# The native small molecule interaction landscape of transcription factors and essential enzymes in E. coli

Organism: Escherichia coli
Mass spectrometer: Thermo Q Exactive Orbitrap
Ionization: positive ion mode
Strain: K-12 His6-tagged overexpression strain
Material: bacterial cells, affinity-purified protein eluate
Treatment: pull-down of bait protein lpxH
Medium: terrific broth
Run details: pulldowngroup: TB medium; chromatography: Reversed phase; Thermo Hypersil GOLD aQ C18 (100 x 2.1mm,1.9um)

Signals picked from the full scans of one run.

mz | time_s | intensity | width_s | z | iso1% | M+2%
268.256 | 396 | 2.2e5 | 337 | - | - | -
364.148 | 397 | 3.4e5 | 58 | - | - | -
483.382 | 397 | 8.5e4 | 12 | - | - | -
375.128 | 397 | 7.6e4 | 11 | - | - | -
425.376 | 398 | 6.4e5 | 7 | - | - | -
365.147 | 398 | 3.4e5 | 60 | - | - | -
365.133 | 398 | 1.2e5 | 45 | - | - | -
118.087 | 400 | 4.4e5 | 14 | - | - | -
458.338 | 400 | 4.4e5 | 6 | 1 | 25 | -
368.151 | 401 | 9.3e4 | 10 | - | - | -
490.328 | 402 | 1.4e5 | 7 | - | - | -
118.157 | 403 | 4.3e5 | 11 | - | - | -
369.150 | 403 | 2.3e5 | 53 | - | - | -
235.145 | 403 | 1.6e5 | 19 | - | - | -
322.185 | 405 | 3.8e5 | 79 | - | - | -
425.376 | 406 | 2.5e6 | 6 | 1 | 25 | -
441.371 | 406 | 5.2e5 | 6 | - | - | -
118.259 | 407 | 9.1e4 | 22 | - | - | -
534.354 | 410 | 3.4e5 | 7 | - | - | -
123.091 | 410 | 9.6e4 | 24 | - | - | -
186.110 | 410 | 9.4e4 | 27 | - | - | -
118.156 | 411 | 5.2e5 | 11 | - | - | -
180.097 | 411 | 1.0e5 | 36 | - | - | -
204.250 | 411 | 7.5e4 | 15 | - | - | -
265.130 | 412 | 1.3e5 | 26 | - | - | -
141.102 | 412 | 1.2e5 | 45 | - | - | -
578.380 | 414 | 4.9e5 | 7 | - | - | -
594.375 | 414 | 1.4e5 | 5 | - | - | -
255.219 | 414 | 8.9e4 | 11 | - | - | -
116.143 | 416 | 2.8e6 | 48 | 1 | 8 | -
366.149 | 416 | 2.6e5 | 59 | - | - | -
533.397 | 416 | 7.8e4 | 6 | - | - | -
622.406 | 418 | 4.4e5 | 5 | - | - | -
141.107 | 418 | 1.8e5 | 75 | - | - | -
397.111 | 418 | 8.4e4 | 7 | - | - | -
319.167 | 419 | 2.4e5 | 100 | - | - | -
265.365 | 419 | 1.1e5 | 10 | - | - | -
164.143 | 419 | 9.1e4 | 14 | - | - | -
666.433 | 421 | 2.1e5 | 5 | - | - | -
118.020 | 421 | 9.1e4 | 22 | - | - | -
118.088 | 423 | 5.8e5 | 9 | - | - | -
363.147 | 423 | 2.1e5 | 68 | - | - | -
401.109 | 424 | 7.7e4 | 15 | - | - | -
293.243 | 426 | 8.8e4 | 28 | - | - | -
877.815 | 426 | 8.6e4 | 7 | - | - | -
403.109 | 427 | 1.5e5 | 37 | - | - | -
381.127 | 427 | 1.2e5 | 27 | - | - | -
258.216 | 427 | 1.1e5 | 27 | - | - | -
378.127 | 427 | 9.3e4 | 16 | - | - | -
545.433 | 427 | 9.2e4 | 6 | - | - | -
343.294 | 429 | 1.2e6 | 6 | - | - | -
460.410 | 429 | 8.8e5 | 6 | - | - | -
444.414 | 429 | 5.1e5 | 6 | - | - | -
368.151 | 429 | 8.8e4 | 6 | - | - | -
235.141 | 431 | 3.6e5 | 31 | - | - | -
220.245 | 431 | 1.6e5 | 37 | - | - | -
118.225 | 431 | 1.0e5 | 21 | - | - | -
265.133 | 432 | 1.3e5 | 53 | - | - | -
362.132 | 432 | 7.5e4 | 14 | - | - | -
469.403 | 435 | 2.3e8 | 5 | 1 | 27 | 3
485.397 | 435 | 5.5e7 | 5 | 1 | 27 | 3
501.392 | 435 | 2.0e7 | 5 | 1 | 25 | 3
501.407 | 435 | 8.0e6 | 6 | 1 | 32 | 7
517.402 | 435 | 2.1e6 | 6 | 1 | 29 | -
533.397 | 435 | 8.7e5 | 7 | 1 | 38 | -
441.370 | 435 | 4.5e5 | 5 | - | - | -
390.264 | 435 | 4.3e5 | 5 | - | - | -
523.373 | 435 | 4.3e5 | 7 | 1 | 44 | -
666.432 | 437 | 1.7e5 | 8 | - | - | -
622.406 | 437 | 1.4e5 | 7 | - | - | -
813.557 | 438 | 3.1e5 | 6 | 1 | 56 | -
710.458 | 438 | 1.7e5 | 10 | - | - | -
365.132 | 439 | 1.4e5 | 20 | - | - | -
265.361 | 439 | 1.2e5 | 19 | - | - | -
488.299 | 440 | 2.7e6 | 5 | 1 | 31 | -
525.428 | 440 | 1.5e6 | 5 | - | - | -
409.161 | 440 | 7.7e5 | 5 | 1 | 20 | -
526.276 | 440 | 6.8e5 | 5 | - | - | -
504.294 | 440 | 3.9e5 | 5 | - | - | -
527.423 | 440 | 1.5e5 | 5 | - | - | -
121.130 | 440 | 7.4e4 | 7 | - | - | -
932.652 | 441 | 3.7e5 | 5 | - | - | -
798.511 | 441 | 2.3e5 | 8 | - | - | -
886.563 | 441 | 1.5e5 | 7 | - | - | -
754.485 | 441 | 1.4e5 | 8 | - | - | -
118.151 | 441 | 1.2e5 | 16 | - | - | -
164.143 | 441 | 8.1e4 | 7 | - | - | -
515.423 | 443 | 1.3e7 | 7 | 1 | 31 | 4
799.542 | 443 | 6.2e5 | 5 | - | - | -
644.472 | 443 | 3.5e5 | 5 | - | - | -
916.655 | 443 | 2.7e5 | 5 | - | - | -
569.394 | 443 | 2.4e5 | 6 | - | - | -
600.446 | 443 | 2.4e5 | 6 | - | - | -
553.397 | 443 | 2.3e5 | 7 | - | - | -
518.422 | 443 | 1.8e5 | 6 | - | - | -
329.245 | 443 | 9.1e4 | 17 | - | - | -
531.418 | 444 | 3.6e6 | 7 | 1 | 31 | -
547.412 | 444 | 1.8e6 | 6 | 1 | 27 | -
118.156 | 444 | 6.4e5 | 18 | - | - | -
483.418 | 444 | 2.6e5 | 6 | - | - | -
118.020 | 444 | 1.1e5 | 12 | - | - | -
877.775 | 445 | 1.2e5 | 162 | - | - | -
513.428 | 446 | 4.9e5 | 5 | - | - | -
851.534 | 447 | 3.0e5 | 5 | - | - | -
968.649 | 447 | 1.3e5 | 5 | - | - | -
468.331 | 447 | 1.1e5 | 23 | - | - | -
118.092 | 447 | 1.0e5 | 17 | - | - | -
813.557 | 449 | 7.4e6 | 5 | 1 | 45 | 10
914.678 | 449 | 5.2e6 | 5 | 1 | 54 | 17
946.668 | 449 | 4.2e6 | 5 | 1 | 54 | 18
930.673 | 449 | 3.8e6 | 5 | 1 | 54 | 13
829.552 | 449 | 1.5e6 | 5 | 1 | 51 | -
118.161 | 449 | 7.7e4 | 10 | - | - | -
152.070 | 450 | 8.6e4 | 10 | - | - | -
477.379 | 451 | 2.3e6 | 5 | 1 | 29 | -
493.374 | 451 | 5.2e5 | 6 | - | - | -
548.434 | 452 | 2.1e5 | 7 | - | - | -
541.439 | 452 | 1.2e5 | 12 | - | - | -
529.439 | 453 | 6.2e7 | 8 | 1 | 33 | 4
545.433 | 453 | 1.6e7 | 7 | 1 | 33 | 6
561.428 | 453 | 1.0e7 | 7 | 1 | 33 | 4
497.433 | 453 | 2.4e6 | 6 | 1 | 30 | -
488.312 | 453 | 1.0e6 | 5 | 1 | 27 | -
118.156 | 453 | 8.4e5 | 24 | - | - | -
513.428 | 453 | 7.4e5 | 6 | 1 | 27 | -
567.413 | 453 | 2.3e5 | 5 | - | - | -
265.363 | 453 | 1.1e5 | 13 | - | - | -
583.410 | 454 | 7.4e5 | 7 | 1 | 41 | -
371.326 | 454 | 5.7e5 | 5 | - | - | -
132.138 | 454 | 1.1e5 | 12 | - | - | -
390.285 | 454 | 1.0e5 | 17 | - | - | -
516.331 | 456 | 2.6e6 | 6 | 1 | 41 | 6
532.326 | 456 | 6.7e5 | 4 | - | - | -
488.441 | 456 | 3.9e5 | 6 | - | - | -
554.307 | 456 | 2.5e5 | 5 | - | - | -
689.533 | 457 | 8.5e5 | 5 | - | - | -
121.130 | 457 | 1.1e5 | 12 | - | - | -
555.412 | 458 | 3.8e5 | 7 | - | - | -
571.406 | 458 | 1.9e5 | 5 | - | - | -
777.584 | 459 | 5.6e5 | 5 | - | - | -
543.454 | 460 | 1.2e7 | 8 | 1 | 36 | 5
559.449 | 460 | 3.2e6 | 8 | 1 | 34 | 3
575.444 | 460 | 3.1e6 | 8 | 1 | 28 | -
597.425 | 460 | 3.4e5 | 8 | 1 | 39 | -
369.202 | 460 | 1.1e5 | 6 | - | - | -
581.428 | 462 | 1.7e5 | 7 | - | - | -
105.138 | 462 | 1.4e5 | 63 | - | - | -
292.180 | 463 | 1.3e5 | 55 | - | - | -
541.460 | 464 | 3.6e6 | 5 | 1 | 33 | -
557.454 | 464 | 9.2e5 | 5 | - | - | -
118.088 | 464 | 8.9e5 | 27 | - | - | -
573.449 | 465 | 7.2e5 | 5 | - | - | -
425.376 | 465 | 1.1e5 | 25 | - | - | -
1377.015 | 465 | 1.0e5 | 37 | - | - | -
381.127 | 465 | 9.7e4 | 12 | - | - | -
257.219 | 467 | 3.5e6 | 47 | 1 | 15 | -
518.311 | 468 | 1.3e5 | 17 | - | - | -
677.536 | 469 | 1.4e6 | 5 | - | - | -
709.526 | 469 | 7.9e5 | 5 | 1 | 50 | -
557.471 | 469 | 1.5e5 | 10 | - | - | -
585.485 | 470 | 2.7e6 | 5 | 1 | 38 | -
617.475 | 470 | 9.8e5 | 4 | - | - | -
601.480 | 470 | 7.7e5 | 5 | - | - | -
232.086 | 470 | 2.1e5 | 60 | - | - | -
242.283 | 471 | 1.1e7 | 13 | 1 | 19 | 2
235.335 | 471 | 5.1e5 | 12 | - | - | -
353.207 | 471 | 1.7e5 | 53 | - | - | -
118.020 | 471 | 1.3e5 | 42 | - | - | -
531.446 | 471 | 1.0e5 | 6 | - | - | -
118.157 | 472 | 8.9e5 | 11 | - | - | -
525.465 | 472 | 8.2e5 | 5 | - | - | -
292.274 | 472 | 2.0e5 | 16 | - | - | -
629.512 | 474 | 1.1e6 | 5 | 1 | 37 | -
661.501 | 474 | 5.7e5 | 5 | - | - | -
118.225 | 474 | 1.3e5 | 29 | - | - | -
105.138 | 474 | 1.3e5 | 22 | - | - | -
673.538 | 475 | 5.4e5 | 5 | - | - | -
235.332 | 475 | 5.1e5 | 44 | - | - | -
164.143 | 475 | 1.3e5 | 8 | - | - | -
117.986 | 476 | 1.6e5 | 24 | - | - | -
118.087 | 478 | 6.3e5 | 20 | - | - | -
155.154 | 478 | 1.3e5 | 8 | - | - | -
141.102 | 481 | 1.2e5 | 10 | - | - | -
118.158 | 482 | 6.5e5 | 6 | - | - | -
235.336 | 482 | 3.5e5 | 11 | - | - | -
118.152 | 482 | 1.1e5 | 7 | - | - | -
235.144 | 483 | 4.1e5 | 26 | - | - | -
118.088 | 487 | 8.0e5 | 13 | - | - | -
516.473 | 487 | 3.0e5 | 5 | - | - | -
642.398 | 487 | 3.0e5 | 5 | - | - | -
279.263 | 488 | 4.0e5 | 13 | - | - | -
1377.091 | 489 | 9.7e4 | 13 | - | - | -
118.157 | 493 | 8.9e5 | 15 | - | - | -
199.216 | 493 | 1.6e5 | 18 | - | - | -
656.529 | 494 | 2.7e5 | 5 | - | - | -
390.285 | 494 | 1.3e5 | 29 | - | - | -
353.207 | 495 | 1.4e5 | 24 | - | - | -
487.405 | 496 | 2.5e5 | 19 | - | - | -
152.070 | 496 | 1.8e5 | 44 | - | - | -
121.130 | 496 | 1.1e5 | 23 | - | - | -
